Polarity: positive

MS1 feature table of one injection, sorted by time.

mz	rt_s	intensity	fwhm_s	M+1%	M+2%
103.959	644	1.4e1	8	-	-
183.926	644	1.3e1	10	-	-
135.927	644	7.1e0	9	-	-
891.494	644	4.1e0	9	-	-
297.082	645	2.1e1	7	-	-
185.987	645	1.9e1	19	-	-
304.299	645	1.5e1	5	-	-
101.229	645	9.2e0	7	-	-
130.965	646	1.7e1	14	-	-
215.889	646	1.3e1	9	-	-
158.004	646	1.2e1	8	-	-
165.985	646	7.1e0	14	-	-
100.960	647	2.7e1	8	-	-
178.989	647	1.2e1	5	-	-
256.899	648	1.2e1	9	-	-
242.889	648	1.0e1	9	-	-
108.960	649	2.2e1	7	-	-
103.965	649	1.0e1	11	-	-
174.955	649	8.1e0	9	-	-
109.513	649	6.1e0	9	-	-
111.520	650	2.3e1	4	-	-
256.856	650	6.9e0	11	-	-
281.046	651	2.1e1	10	-	-
153.959	651	1.7e1	27	-	-
109.970	651	1.7e1	10	-	-
111.969	651	1.5e1	22	-	-
247.879	653	7.1e0	6	-	-
291.884	654	1.9e1	9	-	-
189.929	654	9.1e0	12	-	-
119.958	655	1.7e1	11	-	-
293.877	655	1.4e1	11	-	-
108.964	655	1.3e1	10	-	-
211.433	655	8.1e0	18	-	-
248.861	655	8.1e0	7	-	-
178.994	656	1.7e1	8	-	-
108.515	656	1.6e1	51	-	-
149.019	656	9.1e0	10	-	-
158.004	657	1.6e1	19	-	-
178.990	657	1.5e1	17	-	-
112.517	657	1.0e1	15	-	-
101.433	657	5.5e0	9	-	-
195.917	657	4.1e0	8	-	-
391.285	658	1.9e1	13	-	-
159.963	658	1.2e1	9	-	-
183.921	658	1.0e1	7	-	-
102.954	658	9.1e0	5	-	-
211.424	660	9.1e0	15	-	-
102.011	660	9.1e0	24	-	-
100.049	660	6.1e0	8	-	-
125.965	661	2.0e1	8	-	-
171.155	661	1.1e1	12	-	-
149.025	662	7.1e0	12	-	-
236.939	662	6.1e0	8	-	-
161.971	663	1.0e1	10	-	-
101.071	664	2.1e1	11	-	-
306.892	664	1.3e1	10	-	-
130.967	664	1.2e1	28	-	-
106.909	664	8.1e0	7	-	-
101.214	665	7.8e0	8	-	-
106.909	666	8.1e0	7	-	-
482.707	666	3.0e0	8	-	-
153.127	667	1.6e1	10	-	-
108.963	667	1.5e1	17	-	-
133.932	667	7.1e0	7	-	-
131.975	667	7.1e0	8	-	-
211.929	667	4.1e0	9	-	-
154.969	668	2.7e1	9	-	-
181.928	668	1.2e1	11	-	-
156.988	669	2.4e1	10	-	-
128.031	669	1.2e1	21	-	-
102.091	669	1.0e1	12	-	-
165.988	669	8.1e0	8	-	-
125.963	670	2.0e1	16	-	-
184.928	670	1.9e1	28	-	-
100.188	670	1.0e1	9	-	-
246.876	670	9.1e0	8	-	-
161.967	670	7.1e0	6	-	-
112.961	671	2.7e1	31	-	-
119.011	671	4.1e0	10	-	-
108.908	672	8.1e0	26	-	-
391.792	672	5.1e0	8	-	-
118.964	673	1.4e1	15	-	-
295.883	673	1.1e1	6	-	-
155.004	673	1.1e1	18	-	-
100.214	673	8.1e0	12	-	-
109.513	673	8.1e0	14	-	-
171.148	673	7.1e0	8	-	-
124.960	674	1.4e1	14	-	-
128.954	674	1.3e1	11	-	-
135.929	674	7.1e0	10	-	-
185.983	675	2.1e1	20	-	-
211.434	675	1.1e1	11	-	-
236.170	675	4.1e0	4	-	-
113.016	676	1.2e1	7	-	-
239.883	676	1.2e1	6	-	-
313.906	676	1.2e1	18	-	-
153.129	678	1.2e1	20	-	-
103.961	678	1.2e1	7	-	-
100.768	678	5.4e0	8	-	-
111.517	679	1.9e1	6	-	-
